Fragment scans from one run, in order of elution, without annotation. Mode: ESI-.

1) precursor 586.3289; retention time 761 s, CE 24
51.0367=6, 61.0796=8, 61.9871=100, 65.9598=7, 76.0193=7, 255.2337=15.

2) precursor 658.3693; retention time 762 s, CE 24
61.9871=100, 92.0746=31, 101.7756=7, 556.4575=9.

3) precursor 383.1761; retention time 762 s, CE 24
51.0080=6, 59.0126=100, 162.1253=8, 191.0552=9, 252.2126=9, 283.7933=9, 323.1559=43, 323.1887=9, 324.1561=11.

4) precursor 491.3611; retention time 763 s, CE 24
55.0148=27, 61.9869=31, 92.0759=100, 113.9022=31, 203.0389=34, 350.2702=34, 467.3126=40.

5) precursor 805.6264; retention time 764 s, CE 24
61.9871=45, 253.2179=100, 254.2214=81, 280.2368=26, 281.2495=87, 282.2529=64, 301.2174=29, 627.5228=39, 743.5436=33, 744.5518=31.

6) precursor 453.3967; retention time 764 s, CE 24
83.0490=100, 121.0282=18, 382.1162=7, 453.3949=25.

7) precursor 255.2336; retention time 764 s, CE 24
253.2184=2, 255.2335=100.

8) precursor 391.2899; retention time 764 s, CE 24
59.0125=100, 60.0160=1, 92.0723=2, 267.7439=2.

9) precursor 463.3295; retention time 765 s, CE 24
59.0125=100, 61.9870=22, 92.0739=13, 162.9405=8, 259.1218=7.

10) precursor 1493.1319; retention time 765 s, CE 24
168.0429=6, 253.2191=5, 281.2493=11, 301.2184=5, 329.2493=21, 687.5475=100, 688.5482=21, 716.5228=9, 742.5319=3, 790.5427=16.

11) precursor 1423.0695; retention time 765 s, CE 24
257.2275=13, 301.2182=100, 302.2219=10, 404.7262=7, 436.2850=19, 613.6951=6, 687.5441=9, 720.4991=58, 721.4996=14, 1349.0569=7.

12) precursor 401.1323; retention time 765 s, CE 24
162.9345=11, 269.0345=100, 270.0356=28, 337.9983=12.

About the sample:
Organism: Homo sapiens
Mass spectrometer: Thermo Q Exactive Orbitrap
Strain: THP1
Genotype: IFITM3 overexpression
Material: cultured cells
Sample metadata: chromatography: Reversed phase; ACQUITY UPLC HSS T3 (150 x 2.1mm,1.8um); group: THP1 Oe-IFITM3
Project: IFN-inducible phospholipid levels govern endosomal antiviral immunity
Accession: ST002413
